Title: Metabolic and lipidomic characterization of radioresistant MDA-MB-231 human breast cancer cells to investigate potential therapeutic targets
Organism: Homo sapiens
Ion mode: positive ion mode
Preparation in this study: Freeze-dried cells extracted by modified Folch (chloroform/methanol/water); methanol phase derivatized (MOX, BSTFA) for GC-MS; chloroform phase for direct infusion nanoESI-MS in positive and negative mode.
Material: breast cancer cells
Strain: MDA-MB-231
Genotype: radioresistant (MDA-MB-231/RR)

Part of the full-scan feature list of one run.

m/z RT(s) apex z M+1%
586.1 16 3.4e4 - -
744.5 16 2.3e4 1 59
823.1 16 2.3e4 - -
676.3 16 2.0e4 - -
563.0 16 3.5e4 - -
684.1 16 3.1e4 - -
830.5 16 2.1e4 - -
630.5 16 2.0e4 - -
619.2 16 1.9e4 - -
785.0 17 3.3e4 - -
594.1 17 3.3e4 - -
758.0 17 3.3e4 - -
625.8 17 2.6e4 - -
484.9 17 2.5e4 - -
626.8 17 2.5e4 - -
959.9 17 2.0e4 1 69
707.6 17 1.9e4 - -
986.7 17 1.9e4 - -
816.1 17 3.0e4 - -
687.3 17 2.9e4 - -
775.1 17 2.8e4 - -
832.6 17 2.6e4 - -
810.3 17 2.5e4 - -
688.0 17 2.3e4 - -
621.1 17 2.1e4 - -
616.8 17 2.0e4 - -
614.2 17 2.0e4 - -
1039.7 17 2.0e4 - -
1042.6 17 1.9e4 - -
718.2 17 1.9e4 - -
817.1 17 3.6e4 - -
720.0 17 3.1e4 - -
626.5 17 2.8e4 - -
615.0 17 2.6e4 - -
733.4 17 2.6e4 - -
1033.6 17 2.4e4 - -
790.7 17 2.4e4 - -
813.6 17 2.1e4 - -
985.3 17 3.3e4 - -
775.3 17 2.9e4 - -
1169.3 17 2.4e4 - -
686.1 17 2.3e4 - -
684.0 17 2.3e4 - -
606.9 17 2.3e4 - -
763.0 17 2.2e4 - -
628.1 17 2.1e4 - -
706.4 17 2.1e4 - -
623.6 17 2.1e4 - -
563.1 17 3.8e4 - -
1035.6 17 3.2e4 - -
583.0 17 2.3e4 - -
580.2 17 2.2e4 - -
805.3 17 3.2e4 - -
614.9 17 2.4e4 - -
599.5 17 2.0e4 - -
1168.8 17 1.9e4 - -
593.0 17 3.5e4 - -
577.8 17 3.2e4 - -
775.0 17 2.7e4 - -
721.3 17 2.4e4 - -
606.5 17 2.3e4 - -
772.6 17 2.3e4 - -
778.5 17 2.0e4 - -
984.9 17 2.0e4 - -
640.2 17 1.9e4 - -
850.4 17 1.9e4 - -
762.6 17 3.4e4 - -
595.5 17 3.2e4 - -
538.3 17 2.1e4 - -
1070.5 17 2.0e4 - -
1016.5 17 2.0e4 - -
685.6 17 1.8e4 - -
685.1 18 3.4e4 - -
843.8 18 2.5e4 - -
623.1 18 2.2e4 - -
1033.8 18 2.1e4 - -
480.7 18 1.9e4 - -
532.3 18 3.6e4 - -
799.1 18 3.3e4 - -
895.1 18 2.9e4 - -
823.3 18 2.4e4 - -
750.2 18 2.2e4 - -
593.1 18 3.9e4 - -
834.4 18 3.0e4 - -
746.5 18 2.7e4 - -
808.6 18 2.4e4 - -
615.5 18 2.1e4 - -
1045.1 18 2.0e4 - -
836.1 18 1.9e4 - -
825.3 18 1.9e4 - -
626.9 18 3.4e4 - -
576.9 18 3.0e4 - -
718.7 18 2.2e4 - -
579.9 18 2.2e4 - -
815.0 18 3.1e4 - -
986.1 18 2.1e4 - -
1033.9 18 2.1e4 - -
795.8 18 2.0e4 - -
730.4 18 1.9e4 - -
564.7 18 1.9e4 - -
